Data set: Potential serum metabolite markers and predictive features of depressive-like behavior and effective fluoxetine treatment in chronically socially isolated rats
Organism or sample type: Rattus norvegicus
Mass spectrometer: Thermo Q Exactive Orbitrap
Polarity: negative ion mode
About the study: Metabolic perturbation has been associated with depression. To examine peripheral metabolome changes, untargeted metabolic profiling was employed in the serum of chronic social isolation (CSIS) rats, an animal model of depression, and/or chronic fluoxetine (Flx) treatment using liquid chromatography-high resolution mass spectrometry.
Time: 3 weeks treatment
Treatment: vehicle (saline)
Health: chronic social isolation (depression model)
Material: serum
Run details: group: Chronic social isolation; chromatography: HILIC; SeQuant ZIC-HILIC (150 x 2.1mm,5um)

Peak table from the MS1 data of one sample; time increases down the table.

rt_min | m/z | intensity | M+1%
14.00 | 438.0756 | 4.9e4 | -
14.00 | 124.0085 | 4.6e4 | -
14.00 | 152.9969 | 3.2e4 | -
14.00 | 78.9582 | 3.2e4 | -
14.00 | 294.0691 | 3.0e4 | -
14.00 | 695.1787 | 2.8e4 | -
14.00 | 204.0484 | 1.9e4 | -
14.00 | 165.9069 | 1.4e4 | -
14.00 | 671.2181 | 1.1e4 | -
14.00 | 118.0605 | 1.0e4 | -
14.00 | 171.0672 | 9.3e3 | -
14.00 | 221.1550 | 9.2e3 | -
14.00 | 147.9410 | 8.4e3 | -
14.00 | 185.0827 | 8.2e3 | -
14.06 | 111.0101 | 2.3e4 | -
14.06 | 661.3048 | 2.0e4 | 87
14.06 | 188.9213 | 1.5e4 | -
14.06 | 224.0683 | 1.4e4 | -
14.06 | 506.0636 | 1.2e4 | -
14.06 | 147.9430 | 9.4e3 | -
14.06 | 129.9375 | 7.5e3 | -
14.11 | 588.3312 | 1.1e4 | -
14.17 | 195.9927 | 3.2e4 | -
14.17 | 185.0130 | 2.6e4 | -
14.17 | 240.9112 | 1.1e4 | -
14.17 | 187.1347 | 9.0e3 | -
14.17 | 187.0089 | 8.1e3 | -
14.17 | 271.0921 | 7.9e3 | -
14.17 | 360.0593 | 7.1e3 | -
14.22 | 129.0571 | 5.2e5 | -
14.22 | 101.0254 | 5.1e5 | -
14.22 | 73.9707 | 1.1e5 | -
14.22 | 89.0477 | 8.8e4 | -
14.22 | 83.0254 | 8.1e4 | -
14.22 | 711.8289 | 4.3e4 | 50
14.22 | 221.0126 | 3.9e4 | -
14.22 | 224.9997 | 3.4e4 | -
14.22 | 172.9586 | 2.8e4 | -
14.22 | 178.8813 | 2.6e4 | -
14.22 | 152.0032 | 1.9e4 | -
14.22 | 220.0079 | 1.7e4 | -
14.22 | 86.0253 | 1.6e4 | -
14.22 | 238.9498 | 1.4e4 | -
14.22 | 293.0488 | 1.4e4 | -
14.22 | 306.9993 | 1.3e4 | -
14.22 | 72.0173 | 1.2e4 | -
14.22 | 121.0420 | 1.2e4 | -
14.22 | 180.8795 | 1.2e4 | -
14.22 | 340.9598 | 1.1e4 | -
14.22 | 342.9569 | 1.1e4 | -
14.22 | 240.9469 | 1.0e4 | -
14.22 | 97.0302 | 8.0e3 | -
14.22 | 178.8425 | 7.9e3 | -
14.28 | 61.9883 | 4.9e5 | -
14.28 | 237.0553 | 1.8e5 | -
14.28 | 138.8613 | 2.2e4 | -
14.28 | 259.0367 | 1.9e4 | -
14.28 | 182.8973 | 1.1e4 | -
14.28 | 118.0172 | 1.0e4 | -
14.28 | 164.8918 | 1.0e4 | -
14.28 | 180.9244 | 8.3e3 | -
14.28 | 218.9637 | 7.8e3 | -
14.28 | 173.0465 | 7.4e3 | -
14.33 | 132.8690 | 4.5e5 | -
14.33 | 89.0479 | 6.9e4 | -
14.33 | 292.9866 | 1.7e4 | -
14.33 | 711.2199 | 1.2e4 | -
14.39 | 129.9769 | 6.1e4 | -
14.39 | 146.9842 | 5.9e4 | -
14.39 | 69.0094 | 1.3e4 | -
14.39 | 394.8898 | 9.6e3 | -
14.39 | 269.0254 | 9.5e3 | -
14.39 | 154.9485 | 7.2e3 | -
14.44 | 227.1154 | 2.5e5 | 10
14.44 | 294.1127 | 5.6e4 | -
14.44 | 216.0364 | 1.0e4 | -
14.50 | 243.1713 | 1.5e4 | -
14.55 | 217.0301 | 3.5e4 | -
14.55 | 360.9737 | 1.2e4 | -
14.61 | 215.0334 | 1.1e5 | -
14.61 | 242.0520 | 7.2e4 | -
14.61 | 226.9664 | 6.4e4 | 16
14.61 | 294.9530 | 2.0e4 | -
14.61 | 77.0156 | 1.3e4 | -
14.61 | 84.9436 | 1.1e4 | -
14.61 | 308.9962 | 9.7e3 | -
14.61 | 160.9553 | 8.4e3 | -
14.66 | 126.9371 | 3.2e5 | -
14.66 | 224.0780 | 2.6e5 | 9
14.66 | 268.1036 | 1.4e5 | -
14.66 | 214.0493 | 1.3e5 | -
14.66 | 203.0054 | 9.9e4 | -
14.66 | 157.0002 | 6.4e4 | 15
14.66 | 270.9921 | 4.1e4 | 13
14.66 | 172.9950 | 3.7e4 | -
14.66 | 162.8949 | 2.7e4 | -
14.66 | 131.0838 | 2.0e4 | -
14.66 | 338.9792 | 2.0e4 | -
14.66 | 204.0057 | 1.3e4 | -
14.66 | 94.0053 | 1.2e4 | -
14.66 | 232.9755 | 1.1e4 | -
14.66 | 302.9296 | 9.3e3 | -
14.66 | 109.0307 | 8.0e3 | -
14.66 | 292.9739 | 7.1e3 | -
14.72 | 130.9848 | 2.1e5 | 15
14.72 | 159.9802 | 2.0e5 | 15
14.72 | 128.9342 | 1.9e5 | -
14.72 | 118.9054 | 1.5e5 | -
14.72 | 216.0460 | 5.7e4 | -
14.72 | 72.9932 | 4.2e4 | -
14.72 | 272.9589 | 2.6e4 | -
14.72 | 92.9286 | 2.3e4 | -
14.72 | 205.0028 | 1.7e4 | -
14.72 | 178.0727 | 1.3e4 | -
14.72 | 208.9615 | 1.2e4 | -
14.72 | 406.9669 | 1.2e4 | -
14.72 | 112.0054 | 8.5e3 | -
14.77 | 75.0089 | 4.5e5 | -
14.77 | 91.0293 | 2.9e5 | -
14.77 | 89.0158 | 8.6e4 | -
14.77 | 89.0332 | 5.9e4 | -
14.77 | 89.0350 | 4.8e4 | -
14.77 | 102.9898 | 4.1e4 | -
14.77 | 160.8979 | 2.8e4 | -
14.77 | 180.9005 | 2.4e4 | -
14.77 | 148.9508 | 2.3e4 | -
14.77 | 304.9087 | 2.2e4 | -
14.77 | 129.0057 | 2.2e4 | -
14.77 | 150.9479 | 1.4e4 | -
14.77 | 383.0055 | 1.1e4 | -
14.77 | 253.1193 | 1.0e4 | -
14.77 | 270.9799 | 8.7e3 | -
14.77 | 214.0341 | 8.6e3 | -
14.77 | 136.0526 | 7.0e3 | -
14.82 | 160.9771 | 2.3e5 | -
14.82 | 258.1457 | 4.6e4 | -
14.82 | 315.0183 | 2.5e4 | -
14.82 | 175.9695 | 1.5e4 | -
14.82 | 158.9863 | 1.2e4 | -
14.82 | 126.9063 | 1.1e4 | -
14.82 | 158.9978 | 1.0e4 | -
14.82 | 273.9598 | 9.2e3 | -
14.82 | 359.0444 | 9.0e3 | -
14.82 | 89.0923 | 8.2e3 | -
14.82 | 316.9848 | 7.5e3 | -
14.88 | 132.8692 | 3.3e5 | -
14.88 | 162.8400 | 1.4e5 | -
14.88 | 119.9482 | 5.4e4 | -
14.93 | 201.1364 | 2.9e5 | 7
14.93 | 89.0483 | 4.5e4 | -
14.93 | 172.8685 | 2.9e4 | -
14.93 | 269.1229 | 1.1e4 | -
14.93 | 274.9562 | 9.0e3 | -
14.93 | 131.9880 | 7.3e3 | -
14.93 | 130.8763 | 7.2e3 | -
14.99 | 112.9387 | 2.4e5 | -
14.99 | 126.8823 | 6.2e4 | -
14.99 | 128.8793 | 3.4e4 | -
14.99 | 114.9343 | 2.9e4 | -
14.99 | 172.8311 | 2.1e4 | -
14.99 | 169.9055 | 1.6e4 | -
14.99 | 183.8490 | 1.4e4 | -
14.99 | 158.9727 | 1.2e4 | -
14.99 | 94.9815 | 8.2e3 | -
14.99 | 123.0213 | 7.8e3 | -
15.04 | 101.0254 | 4.3e5 | -
15.04 | 71.0139 | 1.4e5 | -
15.04 | 170.8341 | 3.2e4 | -
15.04 | 168.8372 | 2.2e4 | -
15.04 | 197.0228 | 1.9e4 | -
15.04 | 197.8904 | 1.4e4 | -
15.04 | 161.8768 | 1.1e4 | -
15.04 | 152.0363 | 8.2e3 | -
15.10 | 195.0893 | 8.7e4 | -
15.10 | 164.8369 | 6.9e4 | -
15.10 | 170.8717 | 4.9e4 | -
15.10 | 213.9112 | 2.0e4 | -
15.10 | 80.9172 | 1.1e4 | -
15.10 | 161.9806 | 9.5e3 | -
15.10 | 141.8691 | 8.9e3 | -
15.10 | 118.0172 | 8.6e3 | -
15.10 | 196.0549 | 8.3e3 | -
15.10 | 185.8460 | 8.2e3 | -
15.10 | 125.8744 | 8.1e3 | -
15.10 | 150.9926 | 7.5e3 | -
15.15 | 128.9342 | 1.9e5 | -
15.15 | 178.9212 | 8.0e4 | -
15.15 | 274.1407 | 7.9e4 | -
15.15 | 89.0341 | 6.1e4 | -
15.15 | 132.9824 | 3.1e4 | -
15.15 | 180.9183 | 2.8e4 | -
15.15 | 219.9952 | 1.0e4 | -
15.15 | 334.8797 | 9.8e3 | -
15.15 | 237.0618 | 7.4e3 | -
15.21 | 161.0465 | 4.1e5 | -
15.21 | 352.8535 | 1.8e4 | -
15.21 | 210.0705 | 8.1e3 | -
15.21 | 229.9372 | 7.6e3 | -
15.26 | 89.0472 | 8.3e4 | -
15.26 | 217.1196 | 5.4e4 | -
